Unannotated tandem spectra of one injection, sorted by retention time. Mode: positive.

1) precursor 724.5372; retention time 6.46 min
# M/Z	INTENSITY
219.177	0.04
220.180	0.01
335.252	0.06
335.277	0.01
337.274	0.20
388.259	0.11
390.289	0.02
460.274	0.01
460.308	0.01
583.512	0.30
599.493	0.02
609.569	0.01
724.533	1.00

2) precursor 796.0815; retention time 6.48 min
# M/Z	INTENSITY
184.073	1.00
623.500	0.08
624.509	0.05
747.496	0.09
748.498	0.08
784.585	0.65
785.589	0.58
786.596	0.02
794.049	0.04
796.082	0.13

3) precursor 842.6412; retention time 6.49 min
# M/Z	INTENSITY
184.073	0.10
784.588	1.00
842.640	0.23

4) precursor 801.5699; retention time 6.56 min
# M/Z	INTENSITY
184.072	0.51
185.075	0.09
219.174	0.55
635.506	0.10
660.554	0.14
728.480	0.09
734.580	0.07
742.573	0.11
743.578	1.00
772.594	0.27
773.583	0.19
774.599	0.12
784.582	0.29
784.621	0.08
785.601	0.10
794.574	0.26
795.568	0.12
796.584	0.28

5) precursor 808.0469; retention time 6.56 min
# M/Z	INTENSITY
124.999	0.02
184.072	1.00
806.009	0.05

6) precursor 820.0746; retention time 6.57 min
# M/Z	INTENSITY
124.998	0.03
184.073	1.00
185.075	0.15
806.568	0.07
807.568	0.04
810.601	0.21
811.607	0.36
812.608	0.16

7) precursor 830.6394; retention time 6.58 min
# M/Z	INTENSITY
184.072	0.12
647.501	0.17
771.493	0.22
772.587	1.00

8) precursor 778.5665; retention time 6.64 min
# M/Z	INTENSITY
184.072	0.06
185.077	0.01
327.276	0.01
473.335	0.01
579.532	0.25
593.545	0.01
598.544	0.02
609.534	0.01
637.519	0.34
760.586	0.06
760.627	0.03
761.589	0.07
762.565	0.01
762.589	0.02
772.592	0.02
773.592	0.03
774.569	0.01
778.571	1.00

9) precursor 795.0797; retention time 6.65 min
# M/Z	INTENSITY
124.999	0.03
184.073	1.00
185.077	0.05
579.536	0.04
760.588	0.07
761.591	0.09
762.598	0.05

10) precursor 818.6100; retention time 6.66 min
# M/Z	INTENSITY
184.073	0.23
760.587	0.99
818.612	1.00

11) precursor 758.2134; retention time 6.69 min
# M/Z	INTENSITY
184.073	1.00
185.075	0.04

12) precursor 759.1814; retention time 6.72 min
# M/Z	INTENSITY
124.998	0.03
184.072	1.00
185.076	0.14

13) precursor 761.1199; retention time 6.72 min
# M/Z	INTENSITY
86.097	0.05
124.999	0.11
166.062	0.02
184.072	1.00
184.961	0.03
185.075	0.11
496.342	0.04
758.166	0.05
759.165	0.03

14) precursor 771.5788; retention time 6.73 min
# M/Z	INTENSITY
184.073	0.39
185.075	0.04
577.522	0.03
599.500	0.08
723.495	0.14
760.589	1.00
761.592	0.09

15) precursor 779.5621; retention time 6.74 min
# M/Z	INTENSITY
478.330	0.08
504.343	0.10
523.319	0.01
577.523	0.04
596.536	0.01
610.521	0.02
636.551	0.01
638.435	0.01
638.523	0.01
638.552	0.02
651.437	0.03
651.456	0.01
666.298	0.01
720.543	0.01
720.566	0.01
739.443	0.01
760.586	0.02
779.564	1.00

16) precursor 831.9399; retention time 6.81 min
# M/Z	INTENSITY
146.980	0.02
184.072	0.46
185.076	0.04
627.542	0.05
649.517	0.39
773.512	0.42
786.609	0.30
787.595	0.03
808.564	0.02
810.599	0.92
811.607	1.00
812.601	0.17

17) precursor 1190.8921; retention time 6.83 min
# M/Z	INTENSITY
184.072	0.14
625.494	0.03
760.601	0.19
761.594	0.07
782.565	0.04
783.566	0.04
786.601	1.00
787.599	0.26
806.956	0.03
808.584	0.72
809.591	0.42
810.598	0.41
811.562	0.04
811.600	0.10
811.632	0.05
812.607	0.03
834.609	0.04
1190.880	0.32

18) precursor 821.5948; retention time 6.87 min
# M/Z	INTENSITY
184.073	0.28
185.077	0.02
627.538	0.02
649.522	0.12
652.539	0.03
773.510	0.09
773.544	0.02
809.605	0.02
810.599	1.00
811.602	0.11
812.607	0.03

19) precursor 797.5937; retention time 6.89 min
# M/Z	INTENSITY
184.071	0.20
603.534	0.02
625.517	0.09
749.510	0.14
786.602	1.00
787.609	0.11
788.608	0.02

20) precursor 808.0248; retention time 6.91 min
# M/Z	INTENSITY
146.981	0.07
184.073	0.50
185.076	0.05
603.535	0.16
625.516	0.66
749.513	0.92
786.603	1.00
787.606	0.95
788.611	0.34
806.011	0.05

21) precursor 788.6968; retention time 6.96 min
# M/Z	INTENSITY
125.000	0.05
184.073	1.00
185.076	0.54
186.078	0.26
786.094	0.14

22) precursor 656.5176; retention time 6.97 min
# M/Z	INTENSITY
309.044	0.11
311.258	0.50
335.265	0.03
337.083	0.04
337.276	0.21
359.269	0.04
385.278	0.08
549.296	0.04
591.356	0.06
591.385	0.20
609.384	0.05
621.437	0.08
621.486	0.11
621.524	0.05
639.429	0.06
639.500	0.19
639.547	0.03
656.527	1.00

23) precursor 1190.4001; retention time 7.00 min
# M/Z	INTENSITY
184.072	0.08
760.591	0.13
774.600	0.22
775.610	0.07
782.574	0.09
784.590	0.06
786.605	1.00
787.614	0.23
788.612	0.06
796.574	0.08
796.613	0.07
797.619	0.10
808.584	0.84
809.586	0.12
810.593	0.14
812.610	0.16
834.570	0.07
835.602	0.08

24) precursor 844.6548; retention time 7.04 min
# M/Z	INTENSITY
184.072	0.12
786.605	1.00

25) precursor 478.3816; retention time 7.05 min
# M/Z	INTENSITY
88.113	1.00
443.268	0.03

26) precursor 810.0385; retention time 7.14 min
# M/Z	INTENSITY
184.072	1.00
601.520	0.04
626.526	0.03
626.578	0.04
651.529	0.06
652.544	0.03
725.508	0.05
750.564	0.08
762.610	0.14
763.601	0.08
764.610	0.04
775.534	0.03
776.550	0.03
784.587	0.40
785.587	0.34
801.619	0.03
807.637	0.08
808.029	0.04

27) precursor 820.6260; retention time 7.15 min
# M/Z	INTENSITY
184.072	0.19
762.603	0.79
820.627	1.00

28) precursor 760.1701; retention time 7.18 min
# M/Z	INTENSITY
124.998	0.02
184.072	1.00
185.075	0.05

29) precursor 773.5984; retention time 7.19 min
# M/Z	INTENSITY
184.072	1.00
185.075	0.14
601.522	0.06
632.569	0.09
725.511	0.10
762.606	0.74

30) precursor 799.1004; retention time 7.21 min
# M/Z	INTENSITY
184.072	1.00
185.075	0.24
186.079	0.08
601.511	0.04
755.504	0.10
756.513	0.12
762.603	0.08
763.612	0.10
776.517	0.04
784.585	0.19
785.592	0.15
785.634	0.06
786.584	0.08
786.661	0.04
788.630	0.07
789.617	0.06
790.641	0.04
799.101	0.21

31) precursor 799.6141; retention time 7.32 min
# M/Z	INTENSITY
184.072	0.34
185.078	0.03
579.539	0.02
627.538	0.07
751.525	0.11
764.521	0.06
765.521	0.05
788.619	1.00
789.628	0.07

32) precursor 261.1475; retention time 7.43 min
# M/Z	INTENSITY
98.976	1.00
142.085	0.13
159.035	0.13
183.110	0.57
201.023	0.75

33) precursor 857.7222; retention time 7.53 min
# M/Z	INTENSITY
184.073	0.13
674.526	0.02
798.517	0.04
799.671	1.00

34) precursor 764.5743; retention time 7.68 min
# M/Z	INTENSITY
101.107	0.01
102.127	0.07
184.070	0.01
186.072	0.01
253.248	0.01
340.275	0.01
495.277	0.01
551.325	0.01
579.537	0.15
607.370	0.01
607.399	0.03
617.180	0.01
623.511	0.01
623.573	0.02
623.599	0.01
663.453	0.15
762.110	0.01
764.574	1.00

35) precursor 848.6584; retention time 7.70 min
# M/Z	INTENSITY
184.072	0.13
790.636	0.49
848.659	1.00

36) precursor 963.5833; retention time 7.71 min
# M/Z	INTENSITY
467.251	0.04
467.273	0.04
685.438	1.00
756.546	0.05
835.664	0.16
859.631	0.09
859.692	0.04
903.601	0.02
946.676	0.03
946.734	0.05
963.597	0.57

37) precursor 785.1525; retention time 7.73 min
# M/Z	INTENSITY
184.072	1.00
185.079	0.14
604.577	0.04
604.608	0.10
605.568	0.04
626.585	0.03
642.593	0.08
643.600	0.53
644.617	0.48
758.578	0.03
760.555	0.03
782.569	0.14

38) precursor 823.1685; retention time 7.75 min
# M/Z	INTENSITY
184.073	0.03
626.590	0.09
627.585	0.07
652.604	0.10
653.613	0.08
750.580	0.22
751.585	0.11
776.603	0.21
777.591	0.16
809.653	1.00
810.656	0.78
823.163	0.47

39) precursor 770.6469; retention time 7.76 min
# M/Z	INTENSITY
184.074	0.09
236.236	0.02
250.252	0.07
369.347	0.01
565.528	0.01
572.579	0.05
574.577	0.02
590.591	0.17
608.597	0.03
629.558	0.02
629.598	0.03
752.641	0.42
770.638	1.00

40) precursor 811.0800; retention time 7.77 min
# M/Z	INTENSITY
184.072	0.12
587.594	0.02
626.584	0.05
627.587	0.59
628.601	0.04
750.574	0.12
751.579	1.00
752.585	0.09
786.612	0.02

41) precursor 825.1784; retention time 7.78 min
# M/Z	INTENSITY
124.998	0.02
184.073	1.00
185.077	0.05
628.535	0.02
652.618	0.04
653.605	0.04
750.571	0.03
766.554	0.05
776.592	0.09
777.609	0.07
809.661	0.09
810.654	0.08
810.685	0.02
811.633	0.03
811.670	0.06
812.616	0.03
813.687	0.44
814.691	0.33

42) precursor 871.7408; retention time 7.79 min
# M/Z	INTENSITY
184.072	0.11
813.689	1.00
871.741	0.28

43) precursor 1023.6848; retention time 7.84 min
# M/Z	INTENSITY
199.132	0.39
219.173	0.02
311.235	0.01
632.526	0.01
633.533	0.03
745.572	0.01
776.587	0.01
776.618	0.01
835.670	0.11
876.587	0.01
965.673	0.01
1006.668	0.09
1023.679	1.00

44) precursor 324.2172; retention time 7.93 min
# M/Z	INTENSITY
86.098	0.02
95.091	0.03
125.063	0.02
127.088	0.02
149.022	0.28
205.082	0.18
251.177	0.04
263.991	0.03
279.090	0.05
279.161	0.34
282.157	0.05
289.159	0.01
289.209	0.01
307.258	0.11
324.220	1.00

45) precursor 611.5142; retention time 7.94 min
# M/Z	INTENSITY
59.061	0.30
222.088	0.06
337.278	0.02
337.305	0.09
355.073	0.04
355.341	0.18
356.071	0.14
611.511	1.00

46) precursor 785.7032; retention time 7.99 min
# M/Z	INTENSITY
184.072	0.03
264.268	0.14
265.271	0.09
587.595	0.11
604.605	0.07
605.608	0.42
623.615	0.06
644.609	0.07
767.662	1.00

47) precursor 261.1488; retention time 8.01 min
# M/Z	INTENSITY
88.113	0.11
98.974	1.00
99.979	0.26
141.002	0.62
160.005	0.66
160.038	0.22
201.072	0.16
244.164	0.18
261.151	0.19

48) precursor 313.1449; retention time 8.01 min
# M/Z	INTENSITY
57.069	0.04
83.087	0.02
88.113	0.02
91.054	0.80
95.087	0.04
105.026	0.05
121.026	0.07
149.021	1.00
157.095	0.03
187.024	0.06
205.088	0.41
235.154	0.04
239.066	0.09
269.027	0.05
269.045	0.05
281.237	0.04
296.190	0.03
313.146	0.52

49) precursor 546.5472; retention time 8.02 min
# M/Z	INTENSITY
89.060	0.04
133.083	0.04
151.095	0.36
177.109	0.01
291.246	0.01
333.298	0.06
347.313	0.06
403.238	0.02
428.358	0.01
428.373	0.01
487.284	0.03
488.432	0.01
529.374	0.03
544.816	0.01
546.545	1.00

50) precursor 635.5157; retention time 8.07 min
# M/Z	INTENSITY
59.063	0.06
165.091	0.05
399.309	0.03
413.334	0.05
427.349	0.09
428.363	0.32
431.355	0.07
445.368	0.04
487.413	0.22
488.425	0.28
489.404	0.04
503.386	0.04
503.412	0.16
545.468	0.05
545.486	0.05
546.480	0.25
577.493	0.05
635.521	1.00

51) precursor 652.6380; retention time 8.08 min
# M/Z	INTENSITY
59.063	0.05
88.109	0.02
261.107	0.01
261.133	0.01
264.271	0.01
268.260	0.02
301.140	0.01
379.261	0.01
379.289	0.01
565.584	0.01
576.576	0.01
617.580	0.01
634.617	0.12
634.657	0.01
643.525	0.03
652.640	1.00

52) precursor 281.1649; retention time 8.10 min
# M/Z	INTENSITY
121.028	0.03
122.031	0.02
123.033	0.03
149.023	0.57
150.025	0.89
151.028	1.00
205.087	0.04
206.089	0.09
207.090	0.22
281.166	0.26

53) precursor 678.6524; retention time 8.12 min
# M/Z	INTENSITY
59.061	0.08
88.106	0.01
133.090	0.01
291.230	0.01
369.363	0.02
580.541	0.11
602.589	0.05
617.182	0.01
618.181	0.07
618.207	0.02
620.593	0.01
661.417	0.01
661.456	0.03
678.650	1.00

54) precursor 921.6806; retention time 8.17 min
# M/Z	INTENSITY
301.141	0.08
642.581	0.10
643.287	0.03
643.315	0.02
643.529	1.00
643.588	0.16
756.569	0.06
780.610	0.03
820.683	0.04
839.691	0.12
839.732	0.03
859.664	0.06

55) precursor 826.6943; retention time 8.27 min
# M/Z	INTENSITY
184.073	0.19
475.409	0.04
548.506	0.07
654.613	0.06
767.518	0.02
767.587	0.03
778.615	0.20
809.651	0.02
815.706	1.00
816.719	0.03

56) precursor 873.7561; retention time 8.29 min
# M/Z	INTENSITY
184.072	0.14
786.606	0.09
813.552	0.03
815.706	1.00

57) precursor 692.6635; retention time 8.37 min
# M/Z	INTENSITY
59.062	0.02
301.141	0.31
302.146	0.19
413.266	0.65
414.270	1.00
692.668	0.28

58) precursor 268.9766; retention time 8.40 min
# M/Z	INTENSITY
104.992	0.04
132.963	0.02
164.952	0.09
166.950	0.66
184.961	0.03
186.989	0.13
194.959	0.08
210.165	0.06
211.013	0.03
215.170	0.03
251.197	0.04
251.212	0.01
251.973	0.04
252.163	0.04
252.191	0.04
268.977	1.00

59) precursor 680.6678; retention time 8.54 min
# M/Z	INTENSITY
59.062	0.11
369.353	0.02
439.205	0.02
495.268	0.08
551.331	0.09
604.607	0.03
607.394	0.17
663.458	0.55
680.671	1.00

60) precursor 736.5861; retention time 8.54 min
# M/Z	INTENSITY
88.112	0.33
89.116	0.03
264.268	0.03
351.221	0.03
369.353	0.24
431.280	0.05
631.625	0.25
649.638	0.14
670.609	0.03
683.553	0.02
692.579	0.03
692.608	0.04
701.565	0.09
701.592	0.06
719.580	0.06
719.615	0.03
727.577	0.07
736.585	1.00

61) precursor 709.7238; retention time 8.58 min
# M/Z	INTENSITY
59.062	0.02
88.113	0.22
264.279	0.01
282.272	0.01
431.242	0.02
593.521	0.01
594.526	0.03
594.556	0.03
604.601	0.07
604.625	0.04
622.610	0.12
632.639	0.03
649.607	0.01
650.143	0.01
664.454	0.02
692.522	0.07
707.432	0.03
709.721	1.00

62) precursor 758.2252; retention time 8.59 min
# M/Z	INTENSITY
147.063	0.01
184.072	0.03
207.032	0.01
221.084	0.03
266.996	0.01
281.051	0.14
295.105	0.01
326.967	0.01
341.020	0.06
355.069	0.05
415.039	0.05
429.089	0.09
503.108	0.14
758.225	1.00

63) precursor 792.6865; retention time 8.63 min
# M/Z	INTENSITY
88.112	0.10
184.071	0.02
310.311	0.22
385.272	0.13
491.483	0.02
493.399	0.08
495.408	0.01
519.412	0.05
603.541	0.05
607.577	0.02
641.554	0.04
651.531	0.01
757.660	0.01
774.544	0.02
774.573	0.02
775.619	0.02
775.681	0.02
792.681	1.00

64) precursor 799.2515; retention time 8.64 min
# M/Z	INTENSITY
59.061	0.05
59.071	0.01
113.129	0.01
149.023	0.04
184.070	0.01
219.171	0.01
261.155	0.02
262.163	0.01
279.159	0.01
280.155	0.01
391.285	0.15
392.288	0.12
408.305	0.01
591.094	0.01
650.635	0.01
737.461	0.04
790.510	0.01
799.253	1.00

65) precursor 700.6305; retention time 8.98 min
# M/Z	INTENSITY
269.223	0.05
282.273	0.06
293.219	0.10
295.230	0.05
311.232	0.17
369.349	0.20
385.276	0.07
385.348	0.07
580.541	0.83
602.522	1.00
634.678	0.08
636.642	0.06
665.578	0.11
665.606	0.16
682.623	0.06
683.594	0.62
698.249	0.10
698.362	0.05

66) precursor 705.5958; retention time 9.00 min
# M/Z	INTENSITY
59.062	0.03
135.119	0.01
161.134	0.01
229.193	0.01
259.238	0.01
301.210	0.01
302.218	0.01
319.225	0.01
335.244	0.01
367.349	0.01
369.350	0.12
370.357	0.12
645.141	0.01
670.564	0.03
670.584	0.02
687.577	0.01
705.589	1.00

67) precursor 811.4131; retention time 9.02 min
# M/Z	INTENSITY
184.071	0.05
693.351	0.01
709.382	0.29
811.409	1.00

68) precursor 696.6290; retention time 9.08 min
# M/Z	INTENSITY
147.115	0.02
161.132	0.02
275.201	0.02
293.211	0.11
311.221	0.15
369.353	1.00
581.544	0.18
678.674	0.06
679.567	0.07

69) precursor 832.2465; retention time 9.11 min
# M/Z	INTENSITY
184.072	0.06
221.083	0.02
281.054	0.05
341.014	0.03
355.073	0.14
369.357	0.01
415.037	0.02
429.098	0.02
429.326	0.01
503.118	0.03
577.118	0.01
649.495	0.02
649.525	0.05
725.358	0.01
773.481	0.01
773.517	0.06
815.223	0.01
832.240	1.00

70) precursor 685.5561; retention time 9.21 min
# M/Z	INTENSITY
317.211	0.39
369.353	1.00
370.357	0.14
383.319	0.09
384.319	0.12
388.364	0.06
411.346	0.09
412.354	0.13
439.379	0.09
440.383	0.18
467.407	0.17
468.414	0.35
495.446	0.04
496.445	0.06
523.473	0.06
524.479	0.20
552.508	0.08
650.600	0.10

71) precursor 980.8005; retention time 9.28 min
# M/Z	INTENSITY
463.333	0.01
601.510	0.01
603.536	0.21
663.500	0.02
680.622	0.01
681.500	0.02
681.528	0.01
701.551	0.11
702.557	0.30
885.397	0.01
920.528	0.01
920.576	0.01
920.619	0.01
927.741	0.01
945.732	0.02
945.772	0.04
963.755	0.01
980.793	1.00

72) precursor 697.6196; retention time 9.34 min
# M/Z	INTENSITY
147.117	0.02
161.131	0.03
293.213	0.06
294.212	0.05
311.222	0.14
312.225	0.09
369.352	0.72
370.356	1.00
582.541	0.03
638.150	0.06
680.578	0.13

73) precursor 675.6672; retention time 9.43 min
# M/Z	INTENSITY
360.353	0.14
640.632	1.00
658.642	0.03
675.670	0.14

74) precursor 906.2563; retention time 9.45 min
# M/Z	INTENSITY
207.029	0.01
221.082	0.02
281.050	0.02
295.099	0.01
341.019	0.02
355.070	0.08
369.123	0.01
415.038	0.01
429.090	0.13
489.054	0.01
503.112	0.01
516.228	0.01
846.556	0.01
846.637	0.01
889.232	0.01
906.261	1.00

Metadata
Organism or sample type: Mus musculus
Run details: treatment: high-fat diet plus streptozotocin, diet reversed to control; material: plasma; time: 24 weeks of age; strain: C57BL/6
Title: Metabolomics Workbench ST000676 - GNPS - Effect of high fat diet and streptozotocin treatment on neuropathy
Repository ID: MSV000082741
